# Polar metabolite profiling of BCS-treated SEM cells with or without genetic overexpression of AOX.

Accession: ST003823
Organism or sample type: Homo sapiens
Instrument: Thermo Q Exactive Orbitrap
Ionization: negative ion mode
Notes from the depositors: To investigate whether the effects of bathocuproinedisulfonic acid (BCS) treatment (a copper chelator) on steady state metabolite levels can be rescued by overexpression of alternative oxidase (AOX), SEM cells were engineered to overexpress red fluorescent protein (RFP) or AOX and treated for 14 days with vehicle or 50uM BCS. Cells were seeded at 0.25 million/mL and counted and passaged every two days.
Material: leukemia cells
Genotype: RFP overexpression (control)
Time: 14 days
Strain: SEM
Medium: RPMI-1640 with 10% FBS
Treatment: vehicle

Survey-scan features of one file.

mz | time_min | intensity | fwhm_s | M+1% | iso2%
155.071 | 8.69 | 9.4e4 | 29 | - | -
138.002 | 8.69 | 8.1e4 | 24 | - | -
173.045 | 8.69 | 7.8e4 | 32 | - | -
164.984 | 8.69 | 7.7e4 | 6 | - | -
311.062 | 8.69 | 7.6e4 | 12 | - | -
167.989 | 8.69 | 5.7e4 | 9 | - | -
229.986 | 8.71 | 1.0e6 | 4 | - | -
167.005 | 8.71 | 5.8e5 | 33 | - | -
350.975 | 8.71 | 5.8e5 | 4 | - | -
426.937 | 8.71 | 5.6e5 | 6 | - | -
122.991 | 8.71 | 3.0e5 | 18 | - | -
110.991 | 8.71 | 2.6e5 | 9 | - | -
136.040 | 8.71 | 2.4e5 | 32 | - | -
274.000 | 8.71 | 2.2e5 | 6 | - | -
275.979 | 8.71 | 2.2e5 | 4 | - | -
366.987 | 8.71 | 1.7e5 | 4 | - | -
368.089 | 8.71 | 1.7e5 | 9 | - | -
178.992 | 8.71 | 1.6e5 | 30 | - | -
199.991 | 8.71 | 1.5e5 | 29 | - | -
181.992 | 8.71 | 1.1e5 | 7 | - | -
168.984 | 8.71 | 9.6e4 | 14 | - | -
187.022 | 8.71 | 9.4e4 | 10 | - | -
242.176 | 8.71 | 8.5e4 | 24 | - | -
165.997 | 8.71 | 8.1e4 | 14 | - | -
353.071 | 8.71 | 7.5e4 | 9 | - | -
84.009 | 8.71 | 7.5e4 | 12 | - | -
117.056 | 8.71 | 7.0e4 | 24 | - | -
166.041 | 8.71 | 6.5e4 | 24 | - | -
223.134 | 8.71 | 6.2e4 | 2 | - | -
113.991 | 8.71 | 6.0e4 | 18 | - | -
111.045 | 8.71 | 5.7e4 | 15 | - | -
422.040 | 8.73 | 7.1e4 | 6 | - | -
255.992 | 8.73 | 1.2e6 | 9 | 12 | -
383.064 | 8.73 | 1.0e6 | 13 | 11 | -
338.078 | 8.73 | 9.0e5 | 9 | - | -
357.068 | 8.73 | 8.3e5 | 12 | 13 | 3
430.009 | 8.73 | 3.5e5 | 9 | 23 | -
138.015 | 8.73 | 3.4e5 | 12 | - | -
137.007 | 8.73 | 1.8e5 | 10 | - | -
512.991 | 8.73 | 1.1e5 | 5 | - | -
135.032 | 8.73 | 1.0e5 | 12 | - | -
341.079 | 8.73 | 1.0e5 | 8 | - | -
317.049 | 8.73 | 9.8e4 | 10 | - | -
361.039 | 8.73 | 8.4e4 | 16 | - | -
402.014 | 8.73 | 7.5e4 | 10 | - | -
320.965 | 8.73 | 6.5e4 | 15 | - | -
448.019 | 8.75 | 3.4e5 | 9 | 23 | 6
382.067 | 8.75 | 2.6e5 | 13 | - | -
163.073 | 8.76 | 7.1e5 | 13 | - | -
80.965 | 8.76 | 6.8e5 | 39 | - | -
212.002 | 8.76 | 6.5e5 | 13 | 10 | -
154.062 | 8.76 | 4.0e5 | 13 | - | -
129.092 | 8.76 | 3.7e5 | 32 | - | -
203.020 | 8.76 | 2.7e5 | 10 | - | -
157.087 | 8.76 | 2.5e5 | 30 | - | -
143.071 | 8.76 | 2.2e5 | 32 | - | -
122.025 | 8.76 | 1.7e5 | 32 | - | -
157.051 | 8.76 | 1.4e5 | 32 | - | -
277.974 | 8.76 | 1.1e5 | 8 | - | -
375.078 | 8.76 | 1.1e5 | 12 | - | -
127.076 | 8.76 | 1.0e5 | 30 | - | -
131.071 | 8.76 | 9.1e4 | 30 | - | -
250.144 | 8.76 | 7.8e4 | 30 | - | -
152.035 | 8.76 | 7.5e4 | 27 | - | -
172.958 | 8.76 | 7.5e4 | 23 | - | -
159.103 | 8.76 | 7.3e4 | 23 | - | -
122.033 | 8.76 | 6.3e4 | 26 | - | -
275.092 | 8.76 | 6.3e4 | 12 | - | -
169.123 | 8.76 | 5.8e4 | 7 | - | -
364.056 | 8.78 | 5.7e5 | 13 | - | -
382.080 | 8.78 | 4.0e5 | 12 | - | -
353.054 | 8.78 | 2.4e5 | 12 | 12 | -
364.069 | 8.78 | 2.0e5 | 13 | - | -
321.047 | 8.78 | 1.9e5 | 27 | - | -
121.012 | 8.78 | 1.2e5 | 9 | - | -
146.025 | 8.78 | 1.1e5 | 30 | - | -
413.057 | 8.78 | 1.1e5 | 6 | - | -
92.022 | 8.78 | 1.0e5 | 27 | - | -
346.992 | 8.78 | 8.8e4 | 10 | - | -
446.003 | 8.78 | 8.3e4 | 9 | - | -
129.030 | 8.78 | 7.7e4 | 29 | - | -
93.019 | 8.78 | 7.1e4 | 27 | - | -
141.056 | 8.78 | 6.8e4 | 7 | - | -
158.993 | 8.78 | 6.1e4 | 6 | - | -
172.142 | 8.78 | 6.1e4 | 9 | - | -
228.205 | 8.78 | 5.9e4 | 12 | - | -
183.012 | 8.78 | 5.8e4 | 6 | - | -
523.098 | 8.78 | 5.7e4 | 9 | - | -
419.068 | 8.80 | 1.3e5 | 24 | 13 | -
401.057 | 8.81 | 6.6e5 | 32 | 13 | 5
334.076 | 8.81 | 6.2e5 | 19 | - | -
435.078 | 8.81 | 2.0e5 | 12 | 26 | -
159.066 | 8.81 | 1.7e5 | 32 | - | -
95.980 | 8.81 | 1.7e5 | 32 | - | -
161.046 | 8.81 | 8.8e4 | 27 | - | -
395.046 | 8.81 | 7.3e4 | 11 | - | -
380.049 | 8.81 | 6.4e4 | 4 | - | -
269.212 | 8.81 | 5.9e4 | 37 | - | -
545.080 | 8.81 | 5.7e4 | 13 | 20 | -
123.902 | 8.81 | 5.6e4 | 10 | - | -
